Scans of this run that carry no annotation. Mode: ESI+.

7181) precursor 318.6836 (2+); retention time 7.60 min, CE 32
81.069 0.101
91.054 0.109
95.085 0.088
105.070 0.083
110.071 0.613
119.049 0.065
119.085 0.079
136.076 0.486
147.118 0.087
156.077 1.000
202.874 0.129
218.869 0.124
220.884 0.134
275.201 0.078
301.129 0.172
304.943 0.068
322.952 0.077
426.275 0.133

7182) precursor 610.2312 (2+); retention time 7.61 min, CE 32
86.097 0.486
101.071 0.155
110.071 1.000
120.081 0.143
129.103 0.225
130.050 0.187
136.076 0.319
147.077 0.166
213.160 0.225
223.146 0.270
241.156 0.144
559.217 0.152
594.951 0.160
599.038 0.191
599.287 0.280
599.539 0.189
680.657 0.145
680.971 0.169

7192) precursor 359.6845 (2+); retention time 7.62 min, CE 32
74.060 0.126
84.044 0.065
86.096 1.000
87.100 0.042
101.071 0.039
102.055 0.039
119.082 0.135
132.102 0.480
186.091 0.041
195.077 0.062
212.102 0.028
230.114 0.172
244.093 0.040
245.076 0.053
328.113 0.036
345.141 0.117
358.161 0.030
474.185 0.093

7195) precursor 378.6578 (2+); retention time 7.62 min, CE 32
74.060 0.045
84.044 0.040
86.097 0.717
90.055 0.040
132.102 0.041
220.560 0.050
241.060 0.059
267.076 0.149
300.103 0.292
300.604 0.060
322.115 0.080
339.056 0.040
339.134 0.127
339.632 0.040
356.645 1.000
357.149 0.260
378.658 0.558
599.200 0.106

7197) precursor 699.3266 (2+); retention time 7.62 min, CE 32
101.071 0.050
110.072 0.880
129.103 0.060
130.066 0.048
159.092 0.107
195.087 0.050
213.098 0.374
228.097 0.061
639.814 0.083
662.330 0.096
668.324 0.048
677.332 1.000
677.831 0.497
856.419 0.050
1042.505 0.060
1113.577 0.089
1141.577 0.131
1142.551 0.068

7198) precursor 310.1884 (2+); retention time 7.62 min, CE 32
69.070 0.108
81.070 0.126
84.080 0.135
110.072 0.337
130.050 0.260
136.076 0.568
147.077 0.438
156.077 0.174
255.177 0.383
264.185 0.340
264.687 0.128
278.181 0.544
278.678 0.143
287.186 1.000
287.688 0.459
300.679 0.292
301.181 0.308
301.681 0.136

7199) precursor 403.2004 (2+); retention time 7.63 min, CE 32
84.045 0.089
86.096 1.000
101.071 0.082
102.055 0.073
110.071 0.037
116.070 0.071
132.102 0.574
143.083 0.042
161.092 0.047
171.077 0.074
227.067 0.050
244.091 0.072
245.078 0.038
245.185 0.044
356.111 0.034
373.136 0.040
432.175 0.035
561.211 0.050

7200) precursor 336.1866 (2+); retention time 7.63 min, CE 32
95.085 0.086
105.070 0.085
110.072 0.586
119.049 0.094
119.086 0.121
136.076 0.805
147.117 0.083
156.077 1.000
156.104 0.085
159.117 0.082
218.867 0.102
275.204 0.151
295.175 0.180
299.197 0.086
301.132 0.172
318.179 0.091
319.140 0.567
426.277 0.144

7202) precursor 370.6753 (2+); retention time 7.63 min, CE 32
56.050 0.129
74.060 1.000
84.044 0.408
86.096 0.995
119.082 0.475
132.102 0.371
195.076 0.170
230.113 0.242
331.633 0.149
345.138 0.138
348.654 0.161
367.121 0.143
370.675 0.259
396.102 0.110
396.212 0.180
496.161 0.287
511.237 0.322
639.300 0.176

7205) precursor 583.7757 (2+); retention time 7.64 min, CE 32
84.045 0.193
86.097 0.147
110.071 1.000
136.075 0.341
165.055 0.097
182.081 0.123
201.124 0.094
209.141 0.133
219.113 0.198
263.138 0.135
561.778 0.156
562.278 0.114
568.760 0.090
572.769 0.197
573.017 0.281
573.269 0.113
681.333 0.094
681.654 0.125

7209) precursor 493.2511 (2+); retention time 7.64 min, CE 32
70.065 0.121
72.081 1.000
88.040 0.178
110.072 0.160
113.071 0.333
114.055 0.158
152.071 0.131
187.108 0.165
195.113 0.152
212.140 0.985
239.151 0.142
240.134 0.486
463.216 0.138
532.273 0.698
533.274 0.123
647.302 0.406
746.369 0.549
747.367 0.142

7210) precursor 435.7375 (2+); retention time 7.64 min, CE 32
70.065 0.154
72.081 1.000
88.039 0.140
113.071 0.305
114.055 0.148
152.071 0.158
195.113 0.136
201.123 0.140
212.139 0.872
240.134 0.364
251.139 0.176
279.134 0.118
287.133 0.146
403.230 0.374
405.704 0.230
532.273 0.418
631.340 0.730
632.342 0.166

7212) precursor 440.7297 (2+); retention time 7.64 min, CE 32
84.081 0.155
86.096 0.417
110.071 0.856
112.112 0.388
114.055 0.160
147.113 0.133
156.077 0.127
209.130 0.168
227.139 1.000
255.133 0.170
266.162 0.143
280.155 0.219
284.171 0.244
324.181 0.160
408.239 0.516
418.735 0.820
419.237 0.258
582.335 0.291

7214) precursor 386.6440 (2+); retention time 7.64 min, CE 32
56.050 0.128
74.060 0.551
84.044 0.211
86.096 1.000
110.072 0.223
132.102 0.359
136.074 0.094
156.077 0.406
283.049 0.155
350.690 0.112
355.033 0.095
359.693 0.132
364.631 0.273
368.700 0.398
369.197 0.140
377.710 0.173
386.640 0.100
635.345 0.117

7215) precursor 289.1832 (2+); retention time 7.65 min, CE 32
84.081 1.000
121.101 0.124
129.103 0.103
156.078 0.124
157.079 0.133
209.091 0.082
255.616 0.093
257.177 0.091
259.156 0.071
264.622 0.125
271.169 0.069
273.628 0.107
280.178 0.462
280.678 0.167
287.173 0.080
289.182 0.386
316.226 0.125
431.252 0.072

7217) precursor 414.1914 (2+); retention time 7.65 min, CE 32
86.096 0.771
87.056 0.385
116.070 0.169
132.103 0.256
141.103 0.080
143.083 0.092
158.093 0.085
161.092 0.135
183.113 0.086
186.087 0.258
201.124 1.000
229.118 0.399
327.167 0.106
343.160 0.379
414.196 0.421
454.155 0.088
583.198 0.120
639.296 0.111

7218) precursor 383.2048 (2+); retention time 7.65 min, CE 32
70.065 0.116
81.071 0.076
84.045 0.112
116.070 0.087
175.119 0.667
181.062 0.077
225.093 0.177
234.099 0.106
243.103 0.352
286.151 0.081
304.161 0.144
311.087 0.203
365.196 0.220
374.201 0.406
374.703 0.149
383.206 1.000
433.209 0.076
459.221 0.295

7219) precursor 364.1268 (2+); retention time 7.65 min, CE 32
84.044 0.116
84.081 0.058
86.096 1.000
102.055 0.053
110.071 0.147
118.677 0.047
132.102 0.242
136.076 0.054
156.076 0.056
167.095 0.047
195.084 0.070
281.035 0.056
299.093 0.149
299.598 0.046
353.016 0.054
354.013 0.049
355.615 0.055
380.131 0.053

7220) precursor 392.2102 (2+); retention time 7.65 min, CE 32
70.066 0.273
86.097 0.188
116.070 0.637
120.081 1.000
149.024 0.316
175.119 0.963
225.094 0.190
234.099 0.224
243.103 0.840
263.141 0.343
277.119 0.327
304.161 0.237
311.087 0.323
365.199 0.224
374.198 0.866
374.704 0.234
383.204 0.609
459.223 0.575

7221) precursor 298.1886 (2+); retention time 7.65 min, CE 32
84.081 0.357
93.070 0.140
121.101 0.174
129.103 0.174
148.566 0.115
157.078 0.293
209.092 0.170
261.153 0.091
266.024 0.078
270.143 0.073
280.179 0.120
281.054 0.123
282.050 0.220
284.029 0.191
287.170 0.224
289.186 0.122
300.062 1.000
301.060 0.147

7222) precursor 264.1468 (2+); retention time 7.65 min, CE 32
55.055 0.135
76.039 0.158
81.071 0.206
95.060 0.140
110.071 0.519
116.072 0.309
117.074 0.135
121.085 0.132
156.078 0.210
164.078 0.126
204.110 0.172
213.107 0.218
226.121 0.131
232.138 0.252
241.145 0.121
246.140 0.281
255.142 1.000
255.644 0.197

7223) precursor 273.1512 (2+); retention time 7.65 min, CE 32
55.055 0.219
81.070 0.248
93.070 0.162
110.071 0.352
111.082 0.167
156.077 0.668
167.598 0.214
175.118 0.184
201.572 0.160
234.593 0.302
243.645 0.165
255.615 0.360
258.902 0.358
262.143 0.357
264.668 1.000
331.125 0.256
417.217 0.261
456.183 0.204

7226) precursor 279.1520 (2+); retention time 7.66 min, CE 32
60.045 0.604
81.070 0.159
82.053 0.084
88.040 0.138
95.061 0.101
106.050 0.397
109.064 0.129
110.072 0.347
149.024 0.643
203.628 0.088
218.868 0.075
247.146 0.116
261.142 0.402
261.644 0.152
270.147 1.000
270.648 0.310
406.253 0.136
434.246 0.241

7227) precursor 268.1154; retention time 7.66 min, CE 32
56.081 0.091
84.045 0.098
84.081 0.181
136.062 0.307
147.111 0.109
154.084 0.198
250.163 0.113
268.115 1.000

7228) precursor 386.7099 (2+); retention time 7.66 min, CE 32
56.050 0.226
74.060 1.000
84.044 0.411
86.097 0.720
110.071 0.446
132.102 0.194
136.076 0.183
156.077 0.790
350.695 0.222
359.696 0.292
368.702 0.751
369.203 0.310
377.705 0.308
378.206 0.147
420.188 0.142
472.277 0.185
490.287 0.156
635.341 0.221

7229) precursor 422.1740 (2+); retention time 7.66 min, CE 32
74.060 0.252
86.097 0.724
105.555 0.199
105.570 0.186
110.072 0.305
130.086 0.161
132.102 0.213
166.085 0.425
175.108 0.140
180.102 0.971
246.148 0.220
292.155 0.185
306.171 0.157
337.187 0.163
358.240 0.202
365.626 0.150
376.248 0.703
404.253 1.000

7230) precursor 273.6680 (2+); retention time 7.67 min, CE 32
70.066 0.104
81.070 0.136
110.071 0.114
112.087 0.074
156.077 0.240
167.598 0.111
175.120 0.102
222.635 0.081
232.139 0.070
234.595 0.087
243.640 0.094
255.611 0.111
258.901 0.089
264.667 0.409
265.168 0.134
273.669 1.000
331.117 0.082
456.189 0.070

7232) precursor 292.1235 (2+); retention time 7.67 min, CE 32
86.097 1.000
201.124 0.040
225.020 0.098
234.611 0.460
235.113 0.091
243.028 0.090
243.619 0.063
284.091 0.051
292.122 0.724
302.103 0.065
338.102 0.073
355.130 0.132
356.121 0.038
373.139 0.040
381.108 0.076
453.130 0.050
470.156 0.396
471.154 0.059

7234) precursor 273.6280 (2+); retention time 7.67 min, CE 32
70.066 0.212
81.070 0.331
110.072 0.335
112.088 0.182
156.077 0.514
167.597 0.333
175.120 0.246
181.108 0.180
222.634 0.249
232.139 0.179
234.593 0.270
243.644 0.216
255.608 0.165
258.899 0.294
264.667 1.000
265.167 0.354
331.122 0.163
456.181 0.166

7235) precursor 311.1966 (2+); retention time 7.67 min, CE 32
110.071 0.171
156.077 0.039
213.152 0.025
219.150 0.025
247.180 0.080
247.679 0.041
256.186 0.361
256.687 0.128
265.191 0.235
265.692 0.082
279.189 0.333
279.687 0.122
288.194 0.704
288.696 0.210
302.191 0.173
302.691 0.061
311.198 1.000
466.319 0.030

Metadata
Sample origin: Homo sapiens
MS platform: Thermo Q Exactive HF-X Orbitrap
Study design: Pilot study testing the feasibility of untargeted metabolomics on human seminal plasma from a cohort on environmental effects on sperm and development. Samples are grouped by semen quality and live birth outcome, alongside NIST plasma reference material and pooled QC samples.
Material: seminal plasma
Birth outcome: Not-live birth
Clinical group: low semen quality
Run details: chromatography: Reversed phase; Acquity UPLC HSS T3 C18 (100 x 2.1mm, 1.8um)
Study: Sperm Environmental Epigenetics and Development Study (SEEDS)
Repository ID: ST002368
